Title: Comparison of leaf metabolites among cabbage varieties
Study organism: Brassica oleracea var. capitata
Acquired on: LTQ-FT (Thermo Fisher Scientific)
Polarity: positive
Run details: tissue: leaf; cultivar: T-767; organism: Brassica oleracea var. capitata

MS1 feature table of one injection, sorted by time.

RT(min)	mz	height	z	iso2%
50.87	378.018	1.5e4	-	-
50.87	1121.640	1.3e4	-	-
50.87	1104.706	1.0e4	-	-
50.87	378.048	9.7e3	-	-
50.90	430.371	2.6e4	-	-
50.90	266.232	1.6e4	-	-
50.90	726.479	1.5e4	-	-
50.90	1295.364	1.3e4	-	-
50.90	737.495	1.2e4	-	-
50.90	729.369	1.1e4	-	-
50.90	1102.639	8.0e3	-	-
50.95	382.029	3.6e4	-	-
50.95	1107.675	1.3e4	-	-
50.95	1121.734	1.2e4	-	-
50.95	1122.645	1.1e4	-	-
50.95	379.047	9.5e3	-	-
50.98	727.394	1.2e4	-	-
50.98	811.902	1.1e4	-	-
50.98	641.571	8.2e3	-	-
51.01	930.615	1.9e4	-	-
51.01	1369.381	1.2e4	-	-
51.01	1065.610	7.4e3	-	-
51.04	625.276	2.4e4	-	-
51.04	721.453	1.3e4	-	-
51.04	810.939	1.1e4	-	-
51.04	743.434	1.1e4	-	-
51.04	1139.616	8.8e3	-	-
51.06	1066.641	4.1e4	-	-
51.06	738.479	3.4e4	1	-
51.06	430.371	2.7e4	-	-
51.06	1060.682	2.2e4	-	-
51.06	1286.171	1.9e4	-	-
51.06	280.263	1.8e4	-	-
51.06	269.812	1.4e4	-	-
51.06	811.878	1.0e4	-	-
51.06	1000.288	8.2e3	-	-
51.09	736.491	2.4e4	-	-
51.09	382.038	8.0e3	-	-
51.09	728.330	6.6e3	-	-
51.12	666.603	3.5e4	-	-
51.15	810.436	1.3e4	-	-
51.15	812.421	9.8e3	-	-
51.15	540.594	6.1e3	-	-
51.17	609.302	3.6e4	-	-
51.17	810.455	1.0e4	-	-
51.20	309.997	3.3e4	-	-
51.20	667.607	1.4e4	-	-
51.20	1123.823	8.2e3	-	-
51.23	769.566	2.4e4	-	-
51.23	609.238	1.8e4	-	-
51.23	311.995	1.2e4	-	-
51.23	1124.797	1.2e4	-	-
51.26	1084.691	1.8e4	-	-
51.29	629.194	2.7e4	-	-
51.29	589.483	1.4e4	-	-
51.29	1102.638	1.1e4	-	-
51.29	810.957	1.0e4	-	-
51.29	1372.381	1.0e4	-	-
51.32	1014.499	3.8e4	-	-
51.35	658.510	2.6e4	-	-
51.35	796.503	1.3e4	-	-
51.35	968.593	1.2e4	-	-
51.35	377.049	1.2e4	-	-
51.35	1118.765	1.1e4	-	-
51.37	1340.837	4.2e4	-	-
51.37	801.477	2.3e4	-	-
51.37	641.271	2.1e4	-	-
51.37	796.479	1.3e4	-	-
51.37	852.247	1.1e4	-	-
51.37	537.149	1.0e4	-	-
51.37	235.165	1.0e4	-	-
51.40	380.041	2.7e4	-	-
51.40	761.484	1.7e4	-	-
51.40	925.271	1.6e4	-	-
51.40	1072.313	1.0e4	-	-
51.40	236.188	7.4e3	-	-
51.40	1125.540	7.1e3	-	-
51.43	610.296	1.6e4	-	-
51.43	1132.738	1.4e4	-	-
51.43	470.357	1.2e4	-	-
51.46	1176.195	2.8e4	1	-
51.46	732.501	2.0e4	-	-
51.46	733.596	1.3e4	-	-
51.46	1147.329	1.2e4	-	-
51.46	732.489	9.1e3	-	-
51.46	1118.798	6.8e3	-	-
51.49	614.484	1.6e4	-	-
51.49	998.289	1.6e4	-	-
51.52	1341.841	3.1e4	1	-
51.52	366.272	2.6e4	-	-
51.52	727.348	2.3e4	-	-
51.52	657.265	1.1e4	-	-
51.52	818.914	8.6e3	-	-
51.55	1464.121	4.1e4	1	-
51.55	1176.697	3.5e4	-	-
51.55	755.548	1.6e4	-	-
51.55	1124.799	1.0e4	-	-
51.58	469.353	2.2e4	-	-
51.58	1221.346	1.3e4	-	-
51.61	223.651	9.7e3	-	-
51.61	381.027	5.3e3	-	-
51.63	1121.642	1.1e4	-	-
51.63	792.443	1.0e4	-	-
51.63	1104.705	9.9e3	-	-
51.63	728.329	8.7e3	-	-
51.66	754.545	3.7e4	-	-
51.66	999.289	1.4e4	-	-
51.66	1126.614	8.3e3	-	-
51.66	1067.644	6.7e3	-	-
51.69	309.997	3.8e4	-	-
51.69	376.021	2.8e4	-	-
51.69	610.184	2.8e4	1	-
51.69	733.504	6.8e3	-	-
51.72	1118.652	1.8e4	-	-
51.72	1107.703	1.5e4	-	-
51.72	1107.681	1.4e4	-	-
51.72	235.165	1.1e4	-	-
51.72	593.158	1.1e4	-	-
51.72	810.844	1.1e4	-	-
51.72	382.022	8.0e3	-	-
51.75	382.029	3.8e4	-	-
51.75	376.051	1.1e4	-	-
51.75	1146.328	1.0e4	-	-
51.75	1000.287	9.7e3	-	-
51.75	1102.747	9.6e3	-	-
51.78	570.457	2.9e4	-	-
51.78	377.032	1.8e4	-	-
51.78	1140.582	1.6e4	-	-
51.78	377.047	1.4e4	-	-
51.78	609.314	1.0e4	-	-
51.81	1371.384	1.8e4	1	-
51.81	818.413	1.6e4	-	-
51.81	1123.507	1.4e4	-	-
51.81	1297.365	1.4e4	-	-
51.81	359.752	1.4e4	-	-
51.81	269.808	1.2e4	-	-
51.81	810.938	1.0e4	-	-
51.84	643.587	4.3e4	-	-
51.84	540.612	4.1e4	-	-
51.84	379.029	1.3e4	-	-
51.87	1123.793	2.0e4	-	-
51.87	1147.329	1.3e4	-	-
51.87	611.264	6.3e3	-	-
51.90	609.238	1.6e4	-	-
51.90	924.271	1.4e4	-	-
51.90	1253.533	1.3e4	1	-
51.90	811.376	1.1e4	-	-
51.92	850.252	2.6e4	-	-
51.92	1016.497	2.0e4	-	-
51.95	828.657	2.6e4	1	-
51.95	1287.173	2.4e4	-	-
51.95	376.021	2.1e4	-	-
51.95	1220.345	1.8e4	-	-
51.95	1298.365	1.4e4	-	-
51.95	1119.641	8.6e3	-	-
51.95	307.994	7.1e3	-	-
51.98	382.029	3.7e4	-	-
51.98	392.287	3.2e4	-	-
51.98	526.431	2.1e4	1	-
51.98	866.463	1.6e4	-	-
51.98	359.741	1.5e4	-	-
51.98	539.631	1.5e4	-	-
51.98	1139.584	1.3e4	-	-
52.01	1222.345	1.5e4	-	-
52.01	810.453	1.0e4	-	-
52.01	1123.824	9.9e3	-	-
52.01	271.188	9.1e3	-	-
52.03	391.274	1.3e4	-	-
52.03	223.647	1.3e4	-	-
52.06	801.477	3.6e4	-	-
52.06	392.287	3.6e4	-	-
52.06	851.252	1.8e4	-	-
52.06	796.504	1.4e4	-	-
52.06	1124.793	1.4e4	-	-
52.06	796.480	1.2e4	-	-
52.06	628.208	9.6e3	-	-
52.06	1126.633	7.3e3	-	-
52.08	308.000	4.4e4	1	75
52.08	608.268	1.3e4	-	-
52.08	1148.327	1.3e4	-	-
52.08	956.684	8.9e3	-	-
52.11	999.558	4.0e4	1	-
52.14	1294.366	2.1e4	1	-
52.14	359.752	1.6e4	-	-
52.14	612.181	1.2e4	-	-
52.14	1000.288	9.7e3	-	-
52.14	1074.309	8.8e3	-	-
52.16	482.405	2.7e4	-	-
52.16	376.022	2.3e4	-	-
52.16	818.914	1.4e4	-	-
52.16	867.462	1.1e4	-	-
52.16	1107.705	1.0e4	-	-
52.16	1139.696	1.0e4	-	-
52.19	380.037	3.4e4	-	-
52.19	796.594	2.5e4	-	-
52.19	1121.641	1.7e4	-	-
52.19	810.939	1.1e4	-	-
52.19	1125.542	9.4e3	-	-
52.22	1280.718	1.6e4	-	-
52.22	235.185	1.6e4	-	-
52.22	1060.681	1.4e4	-	-
52.22	612.290	1.2e4	-	-
52.25	694.488	1.9e4	-	-
52.25	1101.631	1.3e4	1	-
52.25	729.369	1.1e4	-	-
52.25	811.904	8.0e3	-	-
52.28	615.498	4.3e4	1	-
52.28	977.560	1.5e4	-	-
52.28	1146.329	1.3e4	-	-
52.28	429.373	9.4e3	-	-
52.31	1369.383	2.5e4	-	-
52.31	1296.365	2.3e4	-	-
52.31	352.321	2.2e4	-	-
52.31	1280.217	1.6e4	-	-
52.31	1317.293	1.5e4	1	-
52.31	866.462	1.4e4	-	-
52.31	1133.745	1.2e4	-	-
52.31	378.050	1.0e4	-	-
52.31	611.184	7.9e3	-	-
52.33	1035.428	2.4e4	-	-
52.33	469.400	1.9e4	-	-
52.33	1384.397	1.3e4	-	-
52.33	215.850	1.2e4	-	-
52.33	438.379	1.1e4	-	-
52.33	1254.535	1.0e4	-	-
52.36	1107.676	1.2e4	-	-
52.36	728.333	7.1e3	-	-
52.39	1368.384	1.8e4	-	-
52.39	988.620	1.5e4	-	-
52.39	570.457	1.4e4	-	-
52.39	1017.500	1.3e4	-	-
52.39	1309.382	1.3e4	-	-
52.39	359.758	1.2e4	-	-
52.42	963.593	1.6e4	-	-
52.42	797.597	1.4e4	-	-
52.42	810.338	6.8e3	-	-
52.45	1015.501	2.9e4	-	-
52.45	235.165	2.0e4	-	-
52.45	376.021	1.8e4	-	-
52.45	999.290	1.6e4	-	-
52.45	555.175	1.3e4	-	-
52.45	956.661	1.3e4	-	-
52.45	1101.610	9.2e3	-	-
52.47	783.466	2.0e4	-	-
52.47	1221.346	1.3e4	-	-
52.47	852.250	7.5e3	-	-
52.50	382.029	3.3e4	-	-
52.50	309.997	2.9e4	-	-
52.50	1036.429	2.2e4	-	-
52.50	644.592	2.1e4	-	-
52.50	1316.298	1.5e4	-	-
52.50	729.371	1.2e4	-	-
52.50	399.308	1.0e4	-	-
52.50	376.051	8.6e3	-	-
52.50	1121.736	8.1e3	-	-
52.53	394.352	1.1e4	-	-
52.53	1382.400	1.0e4	-	-
52.53	626.278	8.0e3	-	-
52.60	776.233	2.2e4	-	-
52.60	378.018	1.9e4	-	-
52.60	630.191	1.3e4	-	-
52.60	1126.732	7.8e3	-	-
52.60	381.027	6.2e3	-	-
52.63	608.250	7.6e3	-	-
52.65	610.296	1.8e4	-	-
52.65	266.232	1.8e4	-	-
52.65	810.939	1.6e4	-	-
52.65	1037.429	1.4e4	-	-
52.68	998.290	2.1e4	-	-
52.68	1495.683	2.0e4	-	-
52.68	223.646	1.3e4	-	-
52.68	1132.737	1.3e4	-	-
52.68	1140.699	1.2e4	-	-
52.68	1385.393	1.2e4	-	-
52.68	702.180	1.0e4	-	-
52.70	1125.613	3.4e4	-	-
52.70	1142.659	1.6e4	-	-
52.70	610.274	1.2e4	-	-
52.70	1139.698	1.0e4	-	-
52.70	610.307	9.5e3	-	-
52.70	1124.828	7.4e3	-	-
52.75	746.353	1.7e4	-	-
52.75	1271.856	1.7e4	-	-
52.75	794.536	9.6e3	-	-
52.78	376.021	2.3e4	-	-
52.78	1213.579	1.1e4	-	-
52.78	1121.734	6.1e3	-	-
52.80	308.000	3.9e4	-	-
52.80	1215.565	3.2e4	1	-
52.80	1107.677	1.6e4	-	-
52.80	606.284	1.3e4	-	-
52.80	470.357	1.2e4	-	-
52.83	608.307	3.7e4	-	-
52.83	916.612	1.4e4	-	-
52.83	607.325	1.1e4	-	-
52.85	725.375	2.6e4	-	-
52.88	235.165	3.7e4	-	-
52.88	655.276	1.8e4	-	-
52.88	1385.829	1.7e4	-	-
52.88	1310.381	1.5e4	-	-
52.88	1222.346	1.2e4	-	-
52.90	309.997	3.0e4	-	-
52.90	799.534	3.0e4	-	-
52.90	1123.793	1.9e4	-	-
52.90	497.111	1.3e4	-	-
52.90	1119.802	6.9e3	-	-
52.93	795.581	2.8e4	-	-
52.93	257.147	1.5e4	-	-
52.93	1332.647	1.5e4	-	-
52.93	1038.424	8.9e3	-	-
52.95	308.000	3.9e4	-	-
52.95	1122.645	1.5e4	-	-
52.95	181.095	6.3e3	-	-
52.98	770.579	2.1e4	-	-
52.98	800.538	1.8e4	-	-
52.98	794.562	1.3e4	-	-
52.98	704.209	1.1e4	-	-
53.03	1124.757	3.7e4	-	-
53.03	645.248	1.0e4	-	-
53.05	852.246	7.9e3	-	-
53.10	269.807	1.3e4	-	-
53.10	1125.543	8.6e3	-	-
53.13	359.752	1.7e4	-	-
53.13	1146.326	1.3e4	1	-
53.13	610.307	1.0e4	-	-
53.13	1382.403	8.7e3	-	-
53.13	377.050	8.6e3	-	-
53.13	726.715	5.8e3	-	-
53.15	1127.692	1.9e4	-	-
53.15	1118.650	1.3e4	-	-
53.15	1384.399	1.1e4	-	-
53.15	309.995	6.4e3	-	-
53.18	1124.539	2.2e4	-	-
53.18	257.147	1.9e4	-	-
53.18	376.021	1.9e4	-	-
53.18	610.296	1.7e4	-	-
53.18	810.456	6.8e3	-	-
53.20	308.000	3.6e4	-	-
53.20	703.213	1.8e4	-	-
53.20	798.537	1.7e4	-	-
53.20	810.938	1.1e4	-	-
53.20	235.187	8.4e3	-	-
53.23	378.049	1.0e4	-	-
53.26	379.045	1.2e4	-	-
53.26	1139.694	1.1e4	-	-
53.26	496.118	1.1e4	-	-
53.26	810.956	9.8e3	-	-
53.28	727.395	1.6e4	-	-
53.28	377.046	1.1e4	-	-
53.28	630.191	1.0e4	-	-
53.28	775.535	8.4e3	-	-
53.36	469.354	2.9e4	-	-
53.36	555.175	1.7e4	-	-
53.36	495.103	7.6e3	-	-
53.36	1124.511	6.8e3	-	-
53.36	1140.701	5.8e3	-	-
53.38	1118.652	1.4e4	-	-
53.38	641.270	1.3e4	-	-
53.38	1107.694	9.9e3	-	-
53.41	430.371	3.2e4	-	-
53.41	257.147	2.3e4	-	-
53.41	539.622	1.5e4	-	-
53.43	1370.381	2.4e4	-	-
53.43	1317.293	1.3e4	-	-
53.43	726.408	1.2e4	-	-
53.43	223.642	1.1e4	-	-
53.43	1121.733	9.1e3	-	-
53.43	1072.308	8.9e3	-	-
53.43	926.269	6.2e3	-	-
53.46	727.348	3.0e4	-	-
53.46	1139.575	1.6e4	-	-
53.46	1000.287	1.0e4	-	-
53.46	493.101	7.5e3	-	-
53.48	796.594	2.4e4	-	-
53.48	1147.328	1.7e4	-	-
53.48	1124.796	1.3e4	-	-
53.48	430.365	6.4e3	-	-
53.51	726.300	2.2e4	1	-
53.51	376.022	1.8e4	-	-
53.51	1309.382	1.3e4	-	-
53.53	359.753	1.3e4	-	-
53.56	223.647	1.2e4	-	-
53.59	726.391	3.6e4	-	-
53.59	1297.366	1.5e4	-	-
53.59	235.167	1.2e4	-	-
53.59	728.352	1.0e4	-	-
53.59	181.095	9.7e3	-	-
53.59	540.593	8.9e3	-	-
53.61	1043.656	9.9e3	-	-
53.64	493.117	4.3e4	-	-
53.64	309.997	3.1e4	-	-
53.64	1221.349	1.4e4	-	-
53.64	1067.645	9.3e3	-	-
53.64	1118.764	8.8e3	-	-
53.66	311.995	1.2e4	-	-
53.66	1123.507	1.2e4	-	-
53.66	1101.633	9.2e3	-	-
53.66	1125.543	8.6e3	-	-
53.69	1133.744	1.3e4	-	-
53.71	829.508	3.1e4	1	-
